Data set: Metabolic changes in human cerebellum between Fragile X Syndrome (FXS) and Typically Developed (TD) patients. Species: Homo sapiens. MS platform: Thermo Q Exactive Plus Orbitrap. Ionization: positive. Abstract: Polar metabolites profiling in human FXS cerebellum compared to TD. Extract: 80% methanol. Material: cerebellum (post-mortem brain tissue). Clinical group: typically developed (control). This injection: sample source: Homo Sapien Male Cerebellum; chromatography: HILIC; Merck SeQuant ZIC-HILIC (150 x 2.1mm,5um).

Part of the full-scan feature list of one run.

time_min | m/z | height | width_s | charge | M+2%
2.49 | 881.834 | 3.3e4 | 15 | - | -
2.49 | 138.091 | 2.5e4 | 25 | - | -
2.52 | 265.155 | 2.5e5 | 9 | 1 | -
2.52 | 263.142 | 1.0e5 | 7 | - | -
2.52 | 218.084 | 1.0e5 | 7 | - | -
2.52 | 124.087 | 4.7e4 | 13 | - | -
2.52 | 274.111 | 4.1e4 | 7 | - | -
2.52 | 796.737 | 2.1e4 | 13 | - | -
2.54 | 239.149 | 2.6e5 | 7 | - | -
2.54 | 238.107 | 1.8e5 | 4 | - | -
2.54 | 511.374 | 1.5e5 | 6 | - | -
2.54 | 466.316 | 1.4e5 | 6 | - | -
2.54 | 256.175 | 8.9e4 | 7 | - | -
2.54 | 328.223 | 8.8e4 | 7 | - | -
2.54 | 216.159 | 7.0e4 | 12 | - | -
2.54 | 288.192 | 6.2e4 | 7 | - | -
2.54 | 283.165 | 5.9e4 | 6 | - | -
2.54 | 198.149 | 5.8e4 | 6 | - | -
2.54 | 174.149 | 5.5e4 | 10 | - | -
2.54 | 204.069 | 5.5e4 | 12 | - | -
2.54 | 302.207 | 5.3e4 | 9 | - | -
2.54 | 318.181 | 4.6e4 | 7 | - | -
2.54 | 728.603 | 4.0e4 | 16 | - | -
2.54 | 140.107 | 3.6e4 | 28 | - | -
2.54 | 151.087 | 3.3e4 | 102 | - | -
2.54 | 184.170 | 3.3e4 | 31 | - | -
2.54 | 171.100 | 3.2e4 | 31 | - | -
2.54 | 143.118 | 3.2e4 | 253 | - | -
2.54 | 639.610 | 3.1e4 | 20 | - | -
2.54 | 133.086 | 3.0e4 | 7 | - | -
2.54 | 110.097 | 2.4e4 | 20 | - | -
2.57 | 292.103 | 2.6e5 | 10 | - | -
2.57 | 220.097 | 2.2e5 | 6 | - | -
2.57 | 204.123 | 1.5e5 | 6 | - | -
2.57 | 158.118 | 6.9e4 | 9 | - | -
2.57 | 928.504 | 6.8e4 | 6 | - | -
2.57 | 402.233 | 6.0e4 | 4 | - | -
2.57 | 936.519 | 5.9e4 | 7 | - | -
2.57 | 120.081 | 5.6e4 | 9 | - | -
2.57 | 124.076 | 5.3e4 | 15 | - | -
2.57 | 126.091 | 5.2e4 | 15 | - | -
2.57 | 548.540 | 4.9e4 | 9 | - | -
2.57 | 73.026 | 4.1e4 | 7 | - | -
2.57 | 332.218 | 3.8e4 | 7 | - | -
2.57 | 928.005 | 3.7e4 | 7 | - | -
2.57 | 566.551 | 3.7e4 | 7 | - | -
2.57 | 201.123 | 3.1e4 | 15 | - | -
2.57 | 166.086 | 3.1e4 | 61 | - | -
2.57 | 240.142 | 2.8e4 | 28 | - | -
2.57 | 167.107 | 2.8e4 | 25 | - | -
2.57 | 294.227 | 2.4e4 | 22 | - | -
2.57 | 392.287 | 2.2e4 | 26 | - | -
2.57 | 84.045 | 2.2e4 | 13 | - | -
2.59 | 933.508 | 1.6e5 | 10 | 2 | -
2.59 | 249.127 | 1.5e5 | 9 | - | -
2.59 | 217.154 | 9.9e4 | 18 | - | -
2.59 | 212.087 | 9.3e4 | 28 | - | -
2.59 | 137.071 | 8.0e4 | 9 | - | -
2.59 | 295.165 | 8.0e4 | 16 | - | -
2.59 | 454.155 | 5.7e4 | 9 | - | -
2.59 | 237.123 | 4.9e4 | 31 | - | -
2.59 | 113.111 | 3.7e4 | 31 | - | -
2.59 | 156.102 | 3.6e4 | 91 | - | -
2.59 | 174.112 | 3.0e4 | 57 | - | -
2.59 | 187.108 | 2.6e4 | 23 | - | -
2.59 | 153.091 | 2.2e4 | 13 | - | -
2.59 | 82.066 | 2.2e4 | 22 | - | -
2.59 | 154.123 | 2.0e4 | 12 | - | -
2.62 | 212.091 | 2.0e5 | 13 | - | -
2.62 | 212.105 | 7.4e4 | 22 | - | -
2.62 | 402.212 | 4.1e4 | 6 | - | -
2.62 | 134.081 | 4.1e4 | 22 | - | -
2.62 | 212.081 | 3.8e4 | 41 | - | -
2.62 | 150.027 | 2.7e4 | 15 | - | -
2.62 | 180.159 | 2.3e4 | 48 | - | -
2.64 | 124.087 | 5.9e4 | 13 | - | -
2.64 | 358.207 | 4.1e4 | 6 | - | -
2.64 | 117.066 | 2.7e4 | 67 | - | -
2.64 | 286.212 | 2.7e4 | 15 | - | -
2.64 | 278.248 | 2.6e4 | 12 | - | -
2.64 | 219.080 | 2.5e4 | 10 | - | -
2.64 | 149.060 | 2.3e4 | 51 | - | -
2.64 | 423.183 | 2.0e4 | 25 | - | -
2.66 | 216.123 | 2.8e4 | 60 | - | -
2.66 | 159.157 | 2.3e4 | 10 | - | -
2.66 | 157.984 | 2.2e4 | 10 | - | -
2.69 | 333.169 | 2.5e5 | 117 | 1 | -
2.69 | 300.195 | 4.3e4 | 44 | - | -
2.69 | 239.106 | 4.1e4 | 102 | - | -
2.69 | 168.123 | 3.6e4 | 35 | - | -
2.69 | 759.221 | 2.3e4 | 23 | - | -
2.69 | 166.123 | 2.1e4 | 23 | - | -
2.69 | 760.219 | 2.0e4 | 9 | - | -
2.71 | 129.102 | 2.6e5 | 119 | - | -
2.71 | 152.071 | 5.7e4 | 16 | - | -
2.71 | 332.331 | 3.1e4 | 50 | - | -
2.71 | 377.229 | 2.9e4 | 18 | - | -
2.71 | 251.200 | 2.0e4 | 12 | - | -
2.71 | 211.169 | 1.6e4 | 20 | - | -
2.74 | 144.102 | 2.9e4 | 152 | - | -
2.74 | 84.064 | 2.4e4 | 28 | - | -
2.74 | 140.082 | 2.3e4 | 12 | - | -
2.74 | 163.123 | 1.9e4 | 7 | - | -
2.74 | 600.467 | 1.8e4 | 23 | - | -
2.76 | 222.079 | 3.0e4 | 22 | - | -
2.76 | 155.047 | 2.4e4 | 25 | - | -
2.76 | 87.056 | 2.2e4 | 31 | - | -
2.76 | 256.263 | 2.0e4 | 12 | - | -
2.76 | 219.185 | 2.0e4 | 22 | - | -
2.79 | 98.097 | 2.0e5 | 25 | 1 | -
2.79 | 445.161 | 3.3e4 | 23 | - | -
2.79 | 201.160 | 2.2e4 | 10 | - | -
2.79 | 193.122 | 2.2e4 | 12 | - | -
2.79 | 107.061 | 1.9e4 | 18 | - | -
2.79 | 388.254 | 1.8e4 | 12 | - | -
2.81 | 171.185 | 9.1e4 | 34 | - | -
2.81 | 260.185 | 5.5e4 | 29 | - | -
2.81 | 124.087 | 5.2e4 | 35 | - | -
2.81 | 134.081 | 3.4e4 | 13 | - | -
2.81 | 195.088 | 2.7e4 | 19 | - | -
2.81 | 394.352 | 1.9e4 | 7 | - | -
2.81 | 610.576 | 1.8e4 | 10 | - | -
2.84 | 118.123 | 2.3e5 | 179 | - | -
2.84 | 370.233 | 2.6e4 | 13 | - | -
2.84 | 114.055 | 2.4e4 | 13 | - | -
2.84 | 256.175 | 1.7e4 | 13 | - | -
2.86 | 144.065 | 7.0e4 | 6 | - | -
2.86 | 134.118 | 3.8e4 | 148 | - | -
2.86 | 251.054 | 2.1e4 | 16 | - | -
2.86 | 198.185 | 2.1e4 | 19 | - | -
2.86 | 165.102 | 1.8e4 | 15 | - | -
2.86 | 156.977 | 1.6e4 | 12 | - | -
2.88 | 112.018 | 3.0e4 | 34 | - | -
2.88 | 169.097 | 2.4e4 | 44 | - | -
2.88 | 152.107 | 2.2e4 | 19 | - | -
2.88 | 314.180 | 1.9e4 | 9 | - | -
2.91 | 134.081 | 4.0e4 | 20 | - | -
2.91 | 98.985 | 3.3e4 | 23 | - | -
2.91 | 796.737 | 1.9e4 | 22 | - | -
2.91 | 183.102 | 1.9e4 | 35 | - | -
2.93 | 144.065 | 1.5e5 | 6 | - | -
2.93 | 127.123 | 3.9e4 | 132 | - | -
2.93 | 103.087 | 3.0e4 | 70 | - | -
2.93 | 122.071 | 2.9e4 | 29 | - | -
2.93 | 113.104 | 2.8e4 | 12 | - | -
2.93 | 165.139 | 2.1e4 | 26 | - | -
2.93 | 240.142 | 1.9e4 | 7 | - | -
2.93 | 168.102 | 1.8e4 | 10 | - | -
2.93 | 231.111 | 1.6e4 | 10 | - | -
2.96 | 123.055 | 2.3e5 | 95 | - | -
2.96 | 118.069 | 3.5e4 | 23 | - | -
2.96 | 137.025 | 2.7e4 | 45 | - | -
2.96 | 133.101 | 2.3e4 | 28 | - | -
2.96 | 153.102 | 1.9e4 | 16 | - | -
2.96 | 133.064 | 1.7e4 | 23 | - | -
2.98 | 265.118 | 1.7e5 | 32 | - | -
2.98 | 296.045 | 3.1e4 | 13 | - | -
2.98 | 304.300 | 2.7e4 | 29 | - | -
2.98 | 372.347 | 2.7e4 | 10 | - | -
2.98 | 640.586 | 2.4e4 | 34 | - | -
2.98 | 173.165 | 2.0e4 | 15 | - | -
2.98 | 881.834 | 2.0e4 | 42 | - | -
2.98 | 149.096 | 1.9e4 | 10 | - | -
2.98 | 300.202 | 1.7e4 | 10 | - | -
3.01 | 824.768 | 3.2e4 | 91 | - | -
3.01 | 853.803 | 2.3e4 | 28 | - | -
3.01 | 81.070 | 2.3e4 | 23 | - | -
3.01 | 850.783 | 2.2e4 | 10 | - | -
3.01 | 278.248 | 2.2e4 | 13 | - | -
3.01 | 140.143 | 1.9e4 | 18 | - | -
3.03 | 74.095 | 4.5e4 | 19 | - | -
3.03 | 98.060 | 2.9e4 | 42 | - | -
3.03 | 556.441 | 2.7e4 | 50 | - | -
3.03 | 753.518 | 2.5e4 | 32 | - | -
3.03 | 136.076 | 2.1e4 | 16 | - | -
3.03 | 223.119 | 2.0e4 | 9 | - | -
3.06 | 310.176 | 3.9e4 | 29 | - | -
3.06 | 437.345 | 2.4e4 | 13 | - | -
3.06 | 114.055 | 2.2e4 | 7 | - | -
3.06 | 167.107 | 2.1e4 | 10 | - | -
3.08 | 838.784 | 2.1e4 | 22 | - | -
3.10 | 143.082 | 4.5e4 | 25 | - | -
3.10 | 796.540 | 2.9e4 | 105 | - | -
3.10 | 150.027 | 2.3e4 | 12 | - | -
3.10 | 193.122 | 1.9e4 | 12 | - | -
3.13 | 144.065 | 1.7e5 | 15 | - | -
3.13 | 204.069 | 6.8e4 | 26 | - | -
3.13 | 174.058 | 6.4e4 | 25 | - | -
3.13 | 237.127 | 4.3e4 | 22 | - | -
3.13 | 122.097 | 2.7e4 | 105 | - | -
3.13 | 133.032 | 2.7e4 | 18 | - | -
3.13 | 168.113 | 2.6e4 | 18 | - | -
3.13 | 822.753 | 2.2e4 | 15 | - | -
3.13 | 294.227 | 1.7e4 | 10 | - | -
3.15 | 178.123 | 2.5e5 | 64 | - | -
3.15 | 79.022 | 1.4e5 | 15 | - | -
3.15 | 277.118 | 4.3e4 | 20 | - | -
3.15 | 190.050 | 4.1e4 | 40 | - | -
3.15 | 104.053 | 3.0e4 | 22 | - | -
3.15 | 297.058 | 2.8e4 | 35 | - | -
3.15 | 131.997 | 2.7e4 | 50 | - | -
3.15 | 231.112 | 2.5e4 | 9 | - | -
3.15 | 211.200 | 2.3e4 | 73 | - | -
3.15 | 685.202 | 2.3e4 | 26 | - | -
3.15 | 142.142 | 1.8e4 | 10 | - | -
3.15 | 138.091 | 1.7e4 | 18 | - | -
3.18 | 123.099 | 3.0e4 | 9 | - | -
3.18 | 423.183 | 2.7e4 | 18 | - | -
3.18 | 909.865 | 2.6e4 | 41 | - | -
3.18 | 236.073 | 2.5e4 | 34 | - | -
3.18 | 218.175 | 2.0e4 | 13 | - | -
3.20 | 80.050 | 9.9e4 | 18 | - | -
3.20 | 119.061 | 6.3e4 | 10 | - | -
3.20 | 164.082 | 5.4e4 | 12 | - | -
3.20 | 186.149 | 3.0e4 | 81 | - | -
3.20 | 120.066 | 2.9e4 | 45 | - | -
3.20 | 322.176 | 2.6e4 | 20 | - | -
3.20 | 91.095 | 2.4e4 | 44 | - | -
3.20 | 186.008 | 2.3e4 | 10 | - | -
3.20 | 100.040 | 2.2e4 | 45 | - | -
3.23 | 124.052 | 1.8e5 | 13 | - | -
3.23 | 215.154 | 1.2e5 | 9 | - | -
3.23 | 134.063 | 3.8e4 | 63 | - | -
3.23 | 122.077 | 3.0e4 | 67 | - | -
3.23 | 120.081 | 2.6e4 | 38 | - | -
3.23 | 137.025 | 2.5e4 | 13 | - | -
3.23 | 206.025 | 2.5e4 | 22 | - | -
3.23 | 185.184 | 1.8e4 | 10 | - | -
3.25 | 144.066 | 1.3e5 | 7 | - | -
3.25 | 130.086 | 9.6e4 | 28 | - | -
3.25 | 113.112 | 3.5e4 | 23 | - | -
3.25 | 180.102 | 3.4e4 | 124 | - | -
3.25 | 146.063 | 3.4e4 | 25 | - | -
3.25 | 107.967 | 2.6e4 | 12 | - | -
3.25 | 533.540 | 2.6e4 | 56 | - | -
3.25 | 522.597 | 2.5e4 | 44 | - | -
3.25 | 193.122 | 2.2e4 | 31 | - | -
3.27 | 88.073 | 4.5e4 | 83 | - | -
3.27 | 182.009 | 3.0e4 | 47 | - | -
3.27 | 167.093 | 2.4e4 | 12 | - | -
3.27 | 126.991 | 2.2e4 | 19 | - | -
3.27 | 278.248 | 2.2e4 | 34 | - | -
3.30 | 172.097 | 1.4e5 | 31 | - | -
3.30 | 919.992 | 3.3e4 | 15 | - | -
3.30 | 126.103 | 3.1e4 | 72 | - | -
3.30 | 208.133 | 2.4e4 | 26 | - | -
3.30 | 171.157 | 2.4e4 | 66 | - | -
3.30 | 400.378 | 2.3e4 | 16 | - | -
3.30 | 150.077 | 2.1e4 | 7 | - | -
3.30 | 240.142 | 2.0e4 | 29 | - | -
3.32 | 98.097 | 2.1e5 | 203 | - | -
3.32 | 363.223 | 6.2e4 | 29 | - | -
3.32 | 231.134 | 2.9e4 | 54 | - | -
3.32 | 89.073 | 2.8e4 | 85 | - | -
3.32 | 200.165 | 2.4e4 | 19 | - | -
3.32 | 97.040 | 2.3e4 | 63 | - | -
3.35 | 153.066 | 2.1e5 | 18 | - | -
3.35 | 204.087 | 1.3e5 | 18 | - | -
3.35 | 85.011 | 4.5e4 | 16 | - | -
3.35 | 303.155 | 2.6e4 | 13 | - | -
3.35 | 316.175 | 2.6e4 | 23 | - | -
3.35 | 150.007 | 2.5e4 | 19 | - | -
3.35 | 165.102 | 2.2e4 | 20 | - | -
3.35 | 242.175 | 2.0e4 | 10 | - | -
3.37 | 203.139 | 2.5e5 | 35 | 1 | -
3.37 | 250.128 | 1.9e5 | 16 | - | -
3.37 | 295.186 | 1.1e5 | 16 | - | -
3.37 | 223.108 | 4.9e4 | 34 | - | -
3.37 | 186.076 | 4.7e4 | 20 | - | -
3.37 | 102.038 | 4.5e4 | 15 | - | -
3.37 | 272.258 | 3.6e4 | 70 | - | -
3.37 | 152.107 | 2.9e4 | 13 | - | -
3.37 | 155.107 | 2.6e4 | 23 | - | -
3.37 | 252.048 | 2.6e4 | 64 | - | -
3.37 | 126.055 | 2.4e4 | 10 | - | -
3.37 | 266.013 | 1.8e4 | 19 | - | -
3.40 | 250.093 | 2.4e5 | 12 | 1 | -
3.40 | 212.091 | 1.7e5 | 15 | - | -
3.40 | 188.092 | 5.3e4 | 28 | - | -
3.40 | 131.016 | 4.6e4 | 18 | - | -
3.40 | 138.055 | 4.5e4 | 25 | - | -
3.40 | 267.134 | 3.9e4 | 45 | - | -
3.40 | 263.139 | 3.4e4 | 54 | - | -
3.40 | 212.081 | 3.4e4 | 25 | - | -
3.40 | 122.071 | 3.2e4 | 72 | - | -
3.40 | 245.149 | 2.5e4 | 34 | - | -
3.40 | 96.064 | 2.4e4 | 22 | - | -
3.40 | 182.190 | 2.3e4 | 19 | - | -
3.42 | 134.081 | 4.1e4 | 19 | - | -
3.42 | 129.066 | 2.8e4 | 89 | - | -
3.42 | 84.045 | 2.5e4 | 44 | - | -
3.42 | 759.221 | 2.4e4 | 70 | - | -
3.42 | 639.611 | 1.9e4 | 15 | - | -
3.45 | 179.126 | 3.9e4 | 40 | - | -
3.47 | 290.160 | 2.5e4 | 15 | - | -
3.47 | 669.621 | 2.2e4 | 34 | - | -
3.47 | 149.096 | 1.9e4 | 12 | - | -
3.49 | 128.082 | 8.1e4 | 18 | - | -
3.49 | 176.038 | 5.9e4 | 25 | - | -
3.49 | 132.048 | 5.0e4 | 15 | - | -
3.49 | 230.175 | 2.9e4 | 16 | - | -
3.49 | 304.300 | 2.4e4 | 19 | - | -
3.49 | 159.157 | 2.0e4 | 38 | - | -
3.49 | 181.122 | 1.5e4 | 18 | - | -
3.52 | 233.149 | 1.7e5 | 40 | - | -
3.52 | 392.287 | 3.1e4 | 78 | - | -
3.52 | 318.166 | 3.0e4 | 29 | - | -
3.52 | 302.196 | 2.9e4 | 47 | - | -
3.54 | 89.079 | 2.5e5 | 35 | - | -
3.54 | 150.058 | 1.3e5 | 18 | - | -
3.54 | 433.254 | 2.1e4 | 13 | - | -
3.57 | 145.986 | 2.4e4 | 12 | - | -
3.57 | 222.149 | 2.0e4 | 20 | - | -
3.57 | 166.123 | 1.9e4 | 13 | - | -
3.57 | 198.185 | 1.8e4 | 7 | - | -
3.59 | 281.149 | 3.1e4 | 26 | - | -
3.59 | 140.082 | 2.7e4 | 75 | - | -
3.59 | 137.025 | 2.5e4 | 32 | - | -
3.59 | 182.009 | 2.4e4 | 15 | - | -
3.59 | 909.864 | 2.1e4 | 23 | - | -
3.59 | 120.089 | 1.8e4 | 13 | - | -
3.64 | 156.042 | 9.8e4 | 6 | - | -
3.64 | 219.174 | 2.5e4 | 15 | - | -
3.67 | 151.061 | 1.7e5 | 13 | - | -
3.67 | 121.040 | 7.5e4 | 19 | - | -
3.67 | 215.154 | 7.5e4 | 13 | - | -
3.67 | 244.154 | 6.0e4 | 29 | - | -
3.67 | 113.103 | 3.5e4 | 41 | - | -
3.67 | 120.066 | 2.5e4 | 29 | - | -
3.67 | 377.229 | 2.5e4 | 31 | - | -
3.67 | 142.142 | 2.1e4 | 45 | - | -
3.67 | 154.123 | 1.9e4 | 18 | - | -
3.67 | 234.153 | 1.9e4 | 16 | - | -
3.67 | 423.182 | 1.8e4 | 10 | - | -
3.69 | 88.073 | 4.3e4 | 22 | - | -
3.69 | 164.067 | 2.9e4 | 54 | - | -
3.69 | 107.967 | 2.5e4 | 41 | - | -
3.69 | 87.056 | 2.4e4 | 19 | - | -
3.69 | 171.186 | 2.3e4 | 16 | - | -
3.69 | 90.080 | 1.7e4 | 9 | - | -
3.71 | 121.051 | 8.9e4 | 13 | - | -
3.71 | 154.061 | 4.5e4 | 18 | - | -
3.71 | 105.111 | 3.6e4 | 19 | - | -
3.71 | 234.185 | 3.5e4 | 149 | - | -
3.71 | 183.102 | 2.7e4 | 18 | - | -
3.71 | 286.103 | 2.4e4 | 10 | - | -
3.71 | 193.095 | 2.4e4 | 15 | - | -
3.71 | 308.279 | 2.2e4 | 16 | - | -
3.71 | 195.088 | 2.1e4 | 20 | - | -
3.71 | 227.176 | 2.1e4 | 9 | - | -
3.74 | 152.071 | 1.1e5 | 15 | - | -
3.74 | 124.087 | 4.8e4 | 13 | - | -
3.74 | 212.081 | 2.9e4 | 34 | - | -
3.74 | 98.985 | 2.9e4 | 47 | - | -
3.74 | 122.085 | 2.3e4 | 15 | - | -
3.76 | 708.485 | 1.3e5 | 92 | - | -
3.76 | 212.106 | 5.1e4 | 15 | - | -
3.76 | 437.345 | 2.6e4 | 28 | - | -
3.76 | 152.107 | 2.3e4 | 23 | - | -
3.76 | 577.468 | 2.1e4 | 15 | - | -
3.76 | 510.436 | 1.9e4 | 20 | - | -
3.79 | 173.165 | 2.2e4 | 37 | - | -
3.79 | 126.066 | 2.1e4 | 23 | - | -
3.79 | 230.175 | 2.0e4 | 13 | - | -
3.81 | 142.086 | 1.8e5 | 16 | - | -
3.81 | 206.083 | 2.8e4 | 69 | - | -
3.81 | 96.064 | 2.7e4 | 28 | - | -
3.81 | 212.164 | 2.5e4 | 25 | - | -
3.81 | 522.597 | 2.4e4 | 22 | - | -
3.81 | 151.087 | 2.0e4 | 12 | - | -
3.81 | 134.060 | 2.0e4 | 15 | - | -
3.84 | 230.158 | 6.3e4 | 32 | - | -
3.84 | 150.007 | 3.3e4 | 54 | - | -
3.84 | 133.101 | 2.4e4 | 26 | - | -
3.84 | 666.468 | 2.4e4 | 47 | - | -
3.84 | 445.164 | 2.2e4 | 19 | - | -
3.84 | 180.138 | 1.8e4 | 10 | - | -
3.86 | 168.066 | 9.5e4 | 15 | - | -
3.86 | 253.118 | 5.9e4 | 44 | - | -
3.86 | 124.039 | 5.0e4 | 18 | - | -
3.86 | 88.079 | 4.3e4 | 19 | - | -
3.88 | 240.102 | 7.7e4 | 15 | - | -
3.88 | 150.055 | 6.9e4 | 13 | - | -
3.88 | 124.087 | 5.0e4 | 20 | - | -
3.88 | 316.175 | 2.7e4 | 12 | - | -
3.88 | 556.441 | 2.4e4 | 61 | - | -
3.91 | 283.104 | 6.2e4 | 19 | - | -
3.91 | 377.145 | 5.6e4 | 19 | - | -
3.91 | 219.174 | 3.6e4 | 66 | - | -
3.91 | 326.207 | 2.8e4 | 50 | - | -
3.91 | 164.107 | 1.9e4 | 25 | - | -
3.93 | 88.078 | 7.9e4 | 7 | - | -
3.93 | 227.102 | 3.0e4 | 28 | - | -
3.93 | 167.107 | 2.8e4 | 31 | - | -
3.93 | 266.013 | 2.5e4 | 25 | - | -
3.93 | 119.126 | 2.3e4 | 23 | - | -
3.93 | 308.279 | 2.3e4 | 12 | - | -
3.93 | 209.154 | 2.0e4 | 10 | - | -
3.93 | 141.066 | 1.9e4 | 12 | - | -
3.93 | 294.227 | 1.7e4 | 25 | - | -
